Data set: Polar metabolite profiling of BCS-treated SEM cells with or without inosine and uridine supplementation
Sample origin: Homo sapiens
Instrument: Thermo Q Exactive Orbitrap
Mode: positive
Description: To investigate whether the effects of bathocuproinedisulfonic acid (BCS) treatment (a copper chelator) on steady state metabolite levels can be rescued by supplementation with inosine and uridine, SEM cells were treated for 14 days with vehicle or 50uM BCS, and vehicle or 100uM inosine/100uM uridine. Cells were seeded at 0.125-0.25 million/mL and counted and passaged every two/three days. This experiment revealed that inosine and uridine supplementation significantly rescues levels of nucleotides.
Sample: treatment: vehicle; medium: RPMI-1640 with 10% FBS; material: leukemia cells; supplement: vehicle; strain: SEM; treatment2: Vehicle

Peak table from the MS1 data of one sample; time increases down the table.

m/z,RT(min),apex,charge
112.087,8.95,1.0e5,-
71.939,8.95,9.3e4,-
584.145,8.97,8.6e5,1
279.070,8.97,3.7e5,-
436.108,8.97,1.8e5,-
164.067,8.97,1.6e5,-
256.175,8.97,1.4e5,-
125.071,8.97,1.3e5,-
569.145,8.97,1.3e5,-
328.109,8.97,1.3e5,-
733.554,8.97,9.3e4,-
383.038,8.98,6.8e5,-
184.092,8.98,2.7e5,-
382.042,8.98,2.0e5,-
221.003,8.98,1.9e5,-
442.118,8.98,1.8e5,-
422.337,8.98,1.4e5,-
734.567,8.98,1.3e5,-
414.104,8.98,1.2e5,-
301.052,9.00,7.8e5,1
329.047,9.00,2.1e5,-
81.045,9.00,1.5e5,-
283.175,9.00,1.2e5,-
321.079,9.00,1.2e5,-
205.082,9.02,5.3e5,-
302.086,9.02,1.5e5,-
123.092,9.02,1.0e5,-
172.141,9.02,9.5e4,-
461.358,9.04,6.5e5,-
212.043,9.04,6.0e5,-
131.162,9.04,2.4e5,-
327.007,9.04,2.2e5,-
331.065,9.04,2.2e5,-
312.114,9.04,1.3e5,-
399.012,9.04,1.2e5,-
280.162,9.04,1.1e5,-
290.240,9.04,9.0e4,-
134.081,9.04,8.5e4,-
264.047,9.06,2.5e5,-
350.088,9.06,1.6e5,-
